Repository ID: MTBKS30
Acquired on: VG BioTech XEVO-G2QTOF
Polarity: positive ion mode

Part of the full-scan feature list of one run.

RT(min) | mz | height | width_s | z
0.14 | 96.960 | 3.0e1 | 4 | -
0.50 | 97.971 | 9.3e1 | 3 | -
0.96 | 142.123 | 2.9e3 | 3 | 1
0.96 | 84.080 | 3.7e1 | 3 | -
0.97 | 124.114 | 7.5e1 | 4 | -
0.99 | 142.086 | 6.6e1 | 4 | -
1.08 | 143.123 | 9.5e1 | 2 | -
1.39 | 162.020 | 9.0e1 | 7 | -
2.00 | 135.043 | 1.2e2 | 4 | -
2.00 | 145.030 | 8.3e1 | 4 | -
2.28 | 120.080 | 4.5e2 | 3 | -
2.29 | 103.052 | 7.5e1 | 3 | -
2.51 | 163.037 | 1.8e2 | 4 | -
2.69 | 163.039 | 4.9e3 | 3 | 1
2.70 | 135.043 | 3.4e2 | 3 | -
2.70 | 89.040 | 8.8e1 | 3 | -
2.71 | 145.028 | 5.8e2 | 3 | 1
2.71 | 117.030 | 1.8e2 | 3 | -
2.71 | 117.035 | 1.8e2 | 5 | -
2.82 | 146.061 | 1.3e2 | 1 | -
3.03 | 119.048 | 1.1e2 | 3 | -
3.08 | 147.046 | 4.3e1 | 5 | -
3.16 | 145.024 | 4.7e1 | 4 | -
3.16 | 89.037 | 3.8e1 | 5 | -
3.91 | 303.051 | 1.7e3 | 4 | -
3.91 | 137.018 | 7.4e1 | 2 | -
3.91 | 111.006 | 4.2e1 | 4 | -
3.93 | 153.017 | 1.4e2 | 2 | -
4.20 | 287.055 | 1.6e3 | 4 | -
4.22 | 288.059 | 2.3e2 | 3 | -
4.22 | 121.023 | 4.1e1 | 2 | -
4.38 | 133.100 | 7.4e1 | 2 | -
4.61 | 592.287 | 1.1e2 | 3 | -
4.64 | 265.155 | 3.8e1 | 2 | -
4.98 | 624.286 | 1.9e2 | 4 | -
4.98 | 420.176 | 6.5e1 | 1 | -
4.98 | 606.285 | 5.0e1 | 1 | -
5.31 | 179.048 | 7.1e1 | 3 | -
5.38 | 169.083 | 1.8e2 | 4 | -
5.54 | 125.095 | 6.8e1 | 5 | -
5.59 | 504.270 | 2.0e1 | 5 | -
5.60 | 169.085 | 7.0e2 | 4 | -
5.60 | 123.078 | 1.2e2 | 6 | -
5.81 | 107.083 | 4.5e1 | 4 | -
5.84 | 123.079 | 3.2e2 | 8 | -
5.84 | 169.088 | 1.0e2 | 3 | -
5.84 | 95.085 | 6.8e1 | 7 | -
5.87 | 125.093 | 6.6e1 | 13 | -
5.92 | 125.058 | 4.9e1 | 9 | -
6.06 | 169.080 | 1.3e2 | 10 | -
6.25 | 169.084 | 2.4e2 | 5 | -
6.30 | 425.264 | 2.7e1 | 2 | -
6.90 | 469.260 | 1.8e3 | 5 | 1
6.90 | 283.169 | 1.6e3 | 4 | -
6.90 | 169.085 | 7.6e2 | 4 | -
6.90 | 433.228 | 8.9e1 | 5 | -
6.92 | 123.080 | 1.2e2 | 3 | -
10.88 | 284.264 | 2.1e1 | 6 | -
10.91 | 109.101 | 3.0e1 | 4 | -
11.34 | 147.929 | 1.9e2 | 7 | -
11.69 | 149.932 | 1.5e2 | 13 | -
11.69 | 147.930 | 2.0e2 | 2 | -
11.76 | 149.924 | 1.0e2 | 2 | -
11.84 | 149.928 | 9.3e1 | 4 | -
11.85 | 108.903 | 9.0e1 | 4 | -
11.85 | 106.900 | 5.9e1 | 6 | -
11.98 | 149.929 | 1.6e2 | 5 | -
11.99 | 106.903 | 6.2e1 | 9 | -
12.06 | 149.932 | 1.1e2 | 3 | -
12.10 | 149.928 | 1.2e2 | 7 | -
12.19 | 147.930 | 1.3e2 | 4 | -
12.39 | 149.931 | 1.3e2 | 8 | -
12.51 | 149.929 | 9.6e1 | 4 | -
12.59 | 108.903 | 5.8e1 | 4 | -
13.24 | 97.966 | 5.6e1 | 5 | -
13.33 | 117.939 | 3.8e1 | 5 | -
13.38 | 97.967 | 1.5e2 | 3 | -
13.45 | 141.959 | 1.0e2 | 6 | -
13.51 | 141.960 | 1.9e2 | 5 | -
13.57 | 97.968 | 1.4e2 | 6 | -
13.62 | 141.960 | 1.1e2 | 2 | -
13.67 | 97.972 | 1.3e2 | 2 | -
13.67 | 141.958 | 1.1e2 | 5 | -
13.81 | 141.959 | 1.2e2 | 5 | -
13.89 | 97.970 | 1.9e2 | 10 | -
13.94 | 97.967 | 1.8e2 | 8 | -
14.00 | 141.956 | 1.1e2 | 10 | -
14.15 | 97.970 | 9.3e1 | 4 | -
14.21 | 97.972 | 1.4e2 | 1 | -
14.25 | 141.961 | 6.5e1 | 2 | -
14.28 | 97.974 | 4.4e1 | 4 | -
14.32 | 141.966 | 2.7e1 | 6 | -
14.37 | 141.958 | 3.9e1 | 3 | -
14.47 | 97.970 | 9.0e1 | 5 | -
14.52 | 141.960 | 1.3e2 | 2 | -
14.61 | 97.971 | 1.2e2 | 3 | -
14.63 | 100.932 | 3.9e1 | 2 | -
14.64 | 141.959 | 8.6e1 | 3 | -
14.76 | 97.967 | 1.4e2 | 6 | -
14.80 | 97.970 | 1.1e2 | 2 | -
14.82 | 141.960 | 6.2e1 | 3 | -
